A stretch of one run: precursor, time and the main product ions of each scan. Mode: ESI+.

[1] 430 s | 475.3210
strong (>30%): 473.3582 475.3192
weak (<5%): 472.3117 472.8101

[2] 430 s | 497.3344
strong (>30%): 497.3322
medium (5-30%): 494.3235 89.0628 133.0891 494.8224
weak (<5%): 495.3314 177.1177 85.1051 102.0710 495.8310 277.1028 144.0804 451.2162 472.3131 333.1996 251.0835 472.8131 73.0321

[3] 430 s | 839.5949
strong (>30%): 839.5944

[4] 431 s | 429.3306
strong (>30%): 429.3308
weak (<5%): 89.0623 133.0893 277.1026 406.2666 233.0771 251.0874 177.1184 321.1323 159.1202 157.1052 411.3347 207.0600 87.0474 189.0461 145.1050 93.0741 102.0699

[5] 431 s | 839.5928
strong (>30%): 839.5935
weak (<5%): 133.0894

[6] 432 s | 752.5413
strong (>30%): 751.5373 752.5413

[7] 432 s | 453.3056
strong (>30%): 453.3036
medium (5-30%): 450.2954 450.7962 89.0627 133.0894
weak (<5%): 451.3023 177.1170 233.0765 277.1001 251.0872 87.0473 207.0598 428.7853 71.0878 124.0842 428.2794 85.1040 321.1299

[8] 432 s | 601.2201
strong (>30%): 601.2199
medium (5-30%): 233.0839 381.1045 479.1797
weak (<5%): 382.1088 480.1838 133.0899 234.0876 89.0638 177.1175 261.1150 421.1350 409.1373 481.1872 383.1084 105.0370 599.3678 163.0804

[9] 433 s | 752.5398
strong (>30%): 751.5366 752.5402

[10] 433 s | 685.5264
strong (>30%): 133.0892 89.0625 683.4516 177.1156
medium (5-30%): 221.1428 85.1046 117.0948 134.0923 127.1513 71.0890 87.0475 315.2957 113.1346
weak (<5%): 131.0731 99.1199 125.1347 175.0991 271.2691

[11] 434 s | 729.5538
strong (>30%): 133.0892 89.0626 177.1164
medium (5-30%): 727.4787 85.1044 117.0943 221.1445 113.1348 134.0926 99.1192 175.1015 127.1512 131.0726
weak (<5%): 271.2682 178.1194 87.0471 71.0891 111.1196

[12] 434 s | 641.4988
strong (>30%): 133.0889 89.0626 639.4228 177.1161
medium (5-30%): 85.1040 113.1357 221.1446 134.0918 117.0953 99.1199 443.3607
weak (<5%): 127.1511 149.0624 459.2902 71.0881 178.1187 111.1195 87.0466

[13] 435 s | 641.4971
strong (>30%): 133.0889 89.0624 177.1163 639.4226
medium (5-30%): 85.1040 221.1427 71.0884 134.0933 99.1205 117.0935 113.1357 111.1193 131.0741 127.1518 87.0467 178.1205
weak (<5%): 149.0630 315.2982

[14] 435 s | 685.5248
strong (>30%): 133.0892 89.0622 177.1156
medium (5-30%): 683.4490 85.1043 221.1427 71.0884 117.0937 134.0926 87.0465 127.1517 113.1349
weak (<5%): 271.2679 227.2400 315.2973 99.1198 131.0742 111.1207

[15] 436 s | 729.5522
strong (>30%): 133.0891 89.0624 177.1159
medium (5-30%): 85.1037 727.4751 221.1420 117.0938 127.1513 87.0472 113.1360 134.0924 183.2148 175.1008 178.1198 161.1210 71.0890 99.1201
weak (<5%): 315.2953

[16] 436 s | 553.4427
strong (>30%): 133.0890 89.0622 551.3669 177.1151
medium (5-30%): 85.1040 71.0879 134.0931 99.1194 111.1197 178.1187 117.0936 90.0654
weak (<5%): 127.1508 371.2320 87.0459 221.1425 113.1352 283.1805

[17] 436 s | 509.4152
strong (>30%): 133.0886 89.0621 507.3380 177.1157
medium (5-30%): 85.1043 327.2088 71.0881 99.1187
weak (<5%): 134.0926 117.0944 178.1189 111.1180 283.1803 333.1945 113.1342 221.1431

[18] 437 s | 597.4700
strong (>30%): 133.0888 89.0623 177.1152
medium (5-30%): 595.3966 85.1039 381.1009 221.1423 233.0833
weak (<5%): 113.1352 117.0936 87.0456 71.0882 134.0923 415.2604 127.1499 178.1192 99.1197

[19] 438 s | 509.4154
strong (>30%): 133.0886 89.0621 177.1154 507.3390
medium (5-30%): 85.1035 71.0883 327.2080 134.0927 113.1362 87.0474
weak (<5%): 221.1412 90.0647 239.1540 195.1271 415.1878 178.1183 117.0922 99.1210

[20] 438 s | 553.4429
strong (>30%): 133.0889 89.0623
medium (5-30%): 177.1159 85.1041 551.3649 371.2358 134.0926 71.0887
weak (<5%): 99.1203 127.1514 117.0931 113.1346 111.1203 239.1542 83.0881 87.0464 296.1985 327.2049

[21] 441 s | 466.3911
strong (>30%): 89.0623 133.0885 85.1031
medium (5-30%): 177.1142 71.0879 283.1808 463.3175 195.1258 134.0919
weak (<5%): 99.1205 381.3583 147.1199 95.0871 97.1028 127.1516 427.3638 117.0944 87.0474

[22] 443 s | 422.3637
strong (>30%): 89.0621 133.0887 239.1529
medium (5-30%): 85.1040 71.0886 177.1162 151.0985 274.1953
weak (<5%): 195.1249 415.1894 127.1501 180.9943 420.2896 134.0931 90.0660 83.0888 121.1031 397.1829

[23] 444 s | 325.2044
strong (>30%): 325.2048
medium (5-30%): 269.1414
weak (<5%): 179.0045 98.9779 121.1008 77.0087 186.2242 110.9755 105.0369 167.0597

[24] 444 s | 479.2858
strong (>30%): 219.0091 137.0024
medium (5-30%): 191.0140 200.9983 237.0196 220.0124 293.0831 275.0728 133.0883 349.1465 193.0654
weak (<5%): 147.0231 173.0031 477.3266 89.0617 175.0187

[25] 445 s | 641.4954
strong (>30%): 325.2046 337.1104
medium (5-30%): 326.2081 133.0886 338.1145 89.0622 177.1162
weak (<5%): 327.2102

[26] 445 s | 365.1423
strong (>30%): 365.1419
medium (5-30%): 89.0251 325.2009 145.0888 162.9814 207.0559 340.7271 362.2369 158.9993 180.9937 95.0903 105.0335 107.0871 134.9989 177.0124 243.1005 363.2518 121.1044

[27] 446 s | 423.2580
strong (>30%): 180.9927 162.9820
medium (5-30%): 152.9976 134.9868 199.0039 181.9964 237.0556

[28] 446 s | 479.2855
strong (>30%): 219.0087 137.0028
medium (5-30%): 191.0135 89.0620 133.0886 200.9978 477.3264 220.0131 359.1891 237.0198 293.0852 177.1150 349.1478 275.0760 193.0652
weak (<5%): 283.1799 173.0040 147.0233

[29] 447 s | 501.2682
strong (>30%): 501.2682 499.3696 445.2065
medium (5-30%): 445.2402 215.0500 371.1321 443.3417 427.1918 415.1891 446.2153 399.2004 133.0905 389.1765 441.3251 401.2151 315.1026 433.1949 345.1484

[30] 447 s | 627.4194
strong (>30%): 325.2043
medium (5-30%): 624.0459 133.0886 326.2085 177.1150 89.0640 427.3643 625.0494 337.1119 611.4788
weak (<5%): 221.1413 85.1035 445.3747 591.3952 409.3527 413.7705 413.2744 327.2072

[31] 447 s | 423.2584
strong (>30%): 180.9928 162.9820 152.9976
medium (5-30%): 134.9868 199.0036
weak (<5%): 181.9963 237.0562

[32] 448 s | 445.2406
strong (>30%): 443.3422 445.2400 389.1765 315.1022 179.0710
medium (5-30%): 259.0387 333.1131 343.1702 390.1802 371.1653 287.1064 177.0316
weak (<5%): 159.0211 316.1053 277.0491 345.1857 231.0428

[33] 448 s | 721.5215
strong (>30%): 721.5200
weak (<5%): 445.2425 719.5081 296.1977 663.4837 180.9938 303.2053 719.4646

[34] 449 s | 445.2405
strong (>30%): 443.3421 445.2397 389.1765
medium (5-30%): 315.1021 179.0711 259.0387 333.1128 343.1706 287.1064 390.1801 371.1657
weak (<5%): 177.0317 316.1062 159.0211 277.0494 231.0435 345.1869 180.0744

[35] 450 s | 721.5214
strong (>30%): 721.5201
weak (<5%): 445.2418 719.5092

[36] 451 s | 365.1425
strong (>30%): 365.1418 180.9927 162.9814
medium (5-30%): 152.9989 134.9858 243.1045 98.9790
weak (<5%): 163.9836 171.0058 159.1168 345.9974 273.1678 223.1541 167.0408

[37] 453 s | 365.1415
strong (>30%): 365.1414 180.9934
medium (5-30%): 162.9819 98.9788 134.9867 158.9981 152.9967 243.1021 159.1211 177.0098
weak (<5%): 334.1973 363.2982 219.0178 205.0947 325.2071 363.2559 119.0890 199.0032

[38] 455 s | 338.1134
strong (>30%): 338.1111
medium (5-30%): 280.2656 298.2820

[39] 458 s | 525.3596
strong (>30%): 525.3588
weak (<5%): 133.0887 89.0624 523.3531 522.3473 177.1145 522.8492 117.0930 85.1041 175.1350 191.1823 203.1178 135.1176 447.3029 469.3367 134.0916 451.3267 327.2043

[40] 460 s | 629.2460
strong (>30%): 629.2453 261.1142
medium (5-30%): 409.1326 507.2071
weak (<5%): 410.1345 133.0882 508.2105 262.1172 89.0621 177.1138 163.0780 428.3697 415.2636 446.3790 164.0810 221.1420 411.1423 287.0962

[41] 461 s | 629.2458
strong (>30%): 629.2445
medium (5-30%): 261.1133 409.1317 507.2076 410.1368
weak (<5%): 133.0874 89.0619 262.1146 508.2139 177.1126 287.0953 611.4842 627.4273 189.0180 411.1349 163.0767 105.0351 385.1711

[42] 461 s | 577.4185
strong (>30%): 575.4222 397.3522
medium (5-30%): 398.3559 577.4265 337.1092
weak (<5%): 365.1432 261.1142

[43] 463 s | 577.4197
strong (>30%): 575.4208 397.3535
medium (5-30%): 337.1111 398.3543 365.1398 261.1128 577.4276
weak (<5%): 233.0804 338.1161

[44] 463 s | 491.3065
strong (>30%): 488.3724 491.3046 489.3730
medium (5-30%): 489.3283
weak (<5%): 470.3403

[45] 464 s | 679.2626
strong (>30%): 365.1422 677.4927 337.1099
medium (5-30%): 366.1446 338.1119
weak (<5%): 367.1479

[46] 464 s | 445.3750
strong (>30%): 443.3409

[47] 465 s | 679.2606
strong (>30%): 365.1415 337.1094 677.4908
medium (5-30%): 366.1442 338.1134
weak (<5%): 677.4168

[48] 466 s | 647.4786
strong (>30%): 337.1104 647.4796
medium (5-30%): 338.1147

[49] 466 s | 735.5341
strong (>30%): 735.5345
weak (<5%): 337.1080 733.4910 616.4399 497.2771 615.4293 365.1425 261.1092 732.4646 733.4138 338.1074 418.3150 421.2255 184.0784 498.3201

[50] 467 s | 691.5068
strong (>30%): 691.5069
weak (<5%): 184.0767 365.1400 337.1078 689.4421 631.4293 510.4221 688.4888 227.1344 632.4231 689.3857 307.1944 633.4362 451.2837 185.0790 313.1779 89.0621 175.1004

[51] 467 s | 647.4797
strong (>30%): 647.4786 337.1091
medium (5-30%): 338.1118

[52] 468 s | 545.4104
strong (>30%): 545.4115
medium (5-30%): 337.1086
weak (<5%): 117.0910 505.3476 233.0818 371.2475 338.1153 447.3074 543.3903 175.1358 542.3842 211.0643 249.1135 121.1016 543.3508 488.3218 267.1259 89.0629

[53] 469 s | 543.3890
strong (>30%): 337.1078 541.3759 117.0916 313.2033 175.1344 447.2977 233.1786
medium (5-30%): 133.0890 487.3404 255.1631 429.2842 371.2454 505.3343 389.2495 509.3128 267.1289 245.1404 541.2875

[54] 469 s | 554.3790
strong (>30%): 554.3795
weak (<5%): 551.3583 551.8753 133.0874 89.0613 337.1117 327.2053 117.0947 493.3492 552.6520 389.2636 552.3793 429.2838 367.1936 522.3388 191.1008 207.1068 496.3333

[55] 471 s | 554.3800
strong (>30%): 554.3795
weak (<5%): 551.8746 551.3714 327.2057 117.0922 447.3033 89.0605 552.3765 551.6362

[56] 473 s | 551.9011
strong (>30%): 549.3835 550.3896
medium (5-30%): 177.1167 117.0899 550.3512 389.2572 371.2468 175.1370 517.3364 337.1096 537.4385 447.2909 506.3496 339.1126 505.3376 99.0814 107.0872 365.1458

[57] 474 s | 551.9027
strong (>30%): 549.3849 550.3906
medium (5-30%): 117.0940 133.0879 331.2131 389.2524 175.1380
weak (<5%): 447.2949 171.0621 517.3404 537.4510 505.3462 177.1167 89.0605 249.1055 281.1687 487.3352 157.1267

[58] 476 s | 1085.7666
strong (>30%): 1085.7684
medium (5-30%): 411.3679 1083.7502
weak (<5%): 495.3333 412.3920 1083.5710 175.1324 211.0973 545.7809

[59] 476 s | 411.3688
strong (>30%): 411.3683
medium (5-30%): 109.1027 159.1200 393.3502 95.0872 121.1012
weak (<5%): 173.1335 135.1193 211.1509 157.1061 119.0883 171.1160 301.0985 81.0755 147.0794 177.1653 187.1534 106.0770

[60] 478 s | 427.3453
strong (>30%): 427.3447
medium (5-30%): 381.3221
weak (<5%): 325.2541 179.0706 353.2853 273.2252 225.0818 135.0858 199.1473 383.3371 393.3551 185.1419 105.0716 340.2804 133.1036 175.1524 109.1067 207.0660

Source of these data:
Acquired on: maXis
Study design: Test of swab sampling for the International Space Station project. Swabs were loaded at different dose levels and compared with transfer controls, plate blanks and pooled QC samples.
Material: swab
Project: International Space Station Swab Testing - Maxis
